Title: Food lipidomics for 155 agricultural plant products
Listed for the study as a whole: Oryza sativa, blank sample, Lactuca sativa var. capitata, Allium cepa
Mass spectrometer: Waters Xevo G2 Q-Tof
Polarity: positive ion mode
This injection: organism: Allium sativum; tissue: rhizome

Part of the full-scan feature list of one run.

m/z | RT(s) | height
210.9943 | 17 | 2.9e2
212.0944 | 17 | 2.5e2
189.0805 | 18 | 6.7e2
165.0570 | 18 | 4.6e2
260.0786 | 18 | 4.1e2
298.0909 | 18 | 3.5e2
136.0752 | 18 | 3.1e2
490.2290 | 18 | 2.5e2
130.0504 | 18 | 9.0e2
275.0250 | 18 | 8.5e2
147.0757 | 18 | 6.7e2
217.1083 | 18 | 6.2e2
689.2035 | 18 | 4.6e2
176.1155 | 18 | 4.5e2
183.1050 | 18 | 4.4e2
203.0257 | 18 | 3.1e2
117.0927 | 18 | 2.8e2
193.0942 | 18 | 2.6e2
383.0885 | 18 | 5.8e2
130.1589 | 18 | 4.9e2
111.0307 | 18 | 4.9e2
262.0901 | 18 | 4.7e2
113.0619 | 18 | 2.5e2
189.1312 | 18 | 2.4e2
268.1072 | 18 | 8.2e2
171.1527 | 18 | 8.1e2
138.9878 | 18 | 4.3e2
168.0649 | 18 | 3.7e2
284.0778 | 18 | 3.0e2
167.1109 | 18 | 2.4e2
211.1357 | 18 | 2.4e2
145.0337 | 19 | 8.8e2
503.0555 | 19 | 6.7e2
156.0792 | 19 | 4.9e2
172.1326 | 19 | 3.3e2
122.9942 | 19 | 2.7e2
144.1044 | 19 | 2.5e2
147.0789 | 19 | 6.8e2
275.0198 | 19 | 5.2e2
415.0387 | 19 | 5.1e2
373.0102 | 19 | 5.0e2
132.0517 | 19 | 3.3e2
159.0887 | 19 | 3.3e2
354.9993 | 19 | 2.5e2
207.1616 | 19 | 7.1e2
366.1109 | 19 | 4.5e2
101.0441 | 19 | 3.3e2
162.0615 | 20 | 6.5e2
344.1496 | 20 | 4.4e2
219.0531 | 20 | 3.9e2
197.0437 | 20 | 3.8e2
207.1533 | 20 | 2.5e2
155.1115 | 20 | 6.7e2
195.0037 | 20 | 3.8e2
158.9968 | 20 | 3.3e2
173.1002 | 20 | 2.7e2
183.0974 | 20 | 2.7e2
205.0681 | 20 | 6.5e2
163.1318 | 20 | 4.7e2
182.9853 | 20 | 4.4e2
267.0154 | 20 | 3.5e2
162.0556 | 20 | 3.2e2
143.0011 | 20 | 7.2e2
147.9327 | 20 | 7.1e2
181.0438 | 20 | 6.1e2
147.0508 | 20 | 3.9e2
415.0315 | 20 | 3.6e2
177.9901 | 20 | 2.6e2
254.0674 | 21 | 7.1e2
210.0130 | 21 | 5.6e2
358.9361 | 21 | 4.8e2
194.9967 | 21 | 4.4e2
204.0593 | 21 | 3.5e2
115.0587 | 21 | 3.3e2
227.1647 | 21 | 2.7e2
169.1379 | 21 | 2.6e2
126.0549 | 21 | 2.5e2
134.9948 | 21 | 6.1e2
155.9751 | 21 | 5.9e2
174.9709 | 21 | 4.9e2
253.0444 | 21 | 4.0e2
188.9591 | 21 | 3.9e2
324.0319 | 21 | 2.8e2
172.1368 | 21 | 2.4e2
137.0094 | 21 | 9.2e2
253.0390 | 21 | 7.8e2
211.0146 | 21 | 5.9e2
147.0156 | 21 | 4.9e2
338.0697 | 21 | 4.5e2
391.2865 | 21 | 2.4e2
201.0426 | 21 | 3.9e2
396.0385 | 21 | 3.8e2
128.0305 | 21 | 3.4e2
182.9933 | 21 | 3.2e2
233.0131 | 22 | 9.2e2
197.0022 | 22 | 8.3e2
299.0250 | 22 | 6.5e2
155.9685 | 22 | 2.7e2
215.0571 | 22 | 5.4e2
177.0425 | 22 | 3.5e2
207.1575 | 22 | 2.4e2
128.1077 | 22 | 2.3e2
192.9833 | 22 | 9.0e2
292.1004 | 22 | 5.0e2
206.0805 | 22 | 3.8e2
285.0073 | 23 | 6.4e2
164.0221 | 23 | 2.7e2
341.0423 | 23 | 6.0e2
210.0183 | 23 | 3.9e2
384.1044 | 23 | 3.3e2
114.0473 | 23 | 2.8e2
147.0346 | 23 | 6.4e2
155.9784 | 23 | 5.7e2
338.0765 | 23 | 4.7e2
165.0198 | 23 | 4.3e2
127.0244 | 23 | 3.7e2
399.0470 | 23 | 3.2e2
309.0298 | 24 | 6.1e2
149.9287 | 24 | 3.2e2
285.0011 | 24 | 8.9e2
267.0002 | 24 | 8.9e2
254.0707 | 24 | 8.3e2
324.0260 | 24 | 5.5e2
347.0202 | 24 | 3.9e2
308.0394 | 24 | 3.1e2
112.0274 | 24 | 8.0e2
176.9885 | 24 | 7.9e2
217.0180 | 24 | 6.9e2
164.0334 | 24 | 4.9e2
143.0022 | 24 | 4.5e2
188.9564 | 24 | 4.1e2
147.0295 | 24 | 3.5e2
398.0430 | 24 | 3.3e2
162.0547 | 24 | 3.0e2
149.0302 | 24 | 2.6e2
395.0334 | 24 | 8.2e2
104.9819 | 24 | 4.3e2
443.0341 | 24 | 4.2e2
398.0559 | 24 | 4.0e2
330.9957 | 24 | 3.6e2
218.0223 | 24 | 3.2e2
113.0172 | 24 | 3.1e2
138.9895 | 25 | 3.4e2
383.1029 | 25 | 3.4e2
113.0244 | 25 | 2.8e2
179.0088 | 25 | 2.5e2
162.0152 | 25 | 2.4e2
257.0113 | 26 | 6.1e2
165.0229 | 26 | 5.5e2
205.1426 | 26 | 3.0e2
164.0268 | 27 | 4.8e2
170.1313 | 27 | 4.3e2
296.9520 | 27 | 2.9e2
136.9584 | 27 | 4.3e2
192.9804 | 27 | 3.2e2
201.0447 | 27 | 2.3e2
122.9760 | 27 | 2.3e2
182.9789 | 27 | 2.3e2
340.9214 | 27 | 6.2e2
190.9626 | 27 | 5.7e2
155.9734 | 27 | 5.1e2
472.0530 | 27 | 3.1e2
113.0207 | 27 | 3.5e2
327.0409 | 28 | 7.2e2
112.0307 | 28 | 6.1e2
209.0625 | 28 | 4.0e2
104.9637 | 28 | 2.8e2
347.0270 | 28 | 4.3e2
174.9666 | 28 | 2.6e2
470.0455 | 28 | 5.7e2
129.1028 | 28 | 2.3e2
149.9312 | 28 | 6.0e2
171.1532 | 28 | 5.1e2
162.0112 | 28 | 3.1e2
357.0118 | 29 | 5.1e2
183.0334 | 29 | 2.5e2
280.0855 | 29 | 4.9e2
296.9531 | 29 | 2.5e2
177.9916 | 29 | 2.3e2
251.0267 | 29 | 7.5e2
161.0106 | 29 | 5.2e2
170.1304 | 29 | 5.1e2
257.0081 | 29 | 4.4e2
340.9256 | 30 | 5.0e2
147.0109 | 30 | 6.9e2
131.0557 | 30 | 4.7e2
342.9205 | 30 | 4.4e2
316.9879 | 30 | 3.1e2
199.1711 | 30 | 2.5e2
357.0162 | 30 | 6.7e2
307.0318 | 31 | 8.5e2
129.0417 | 31 | 3.8e2
129.0361 | 31 | 4.6e2
136.9532 | 31 | 2.6e2
182.9836 | 31 | 5.0e2
190.9589 | 31 | 4.8e2
113.0453 | 31 | 4.1e2
158.1564 | 31 | 4.0e2
154.9657 | 31 | 3.2e2
190.9513 | 31 | 2.9e2
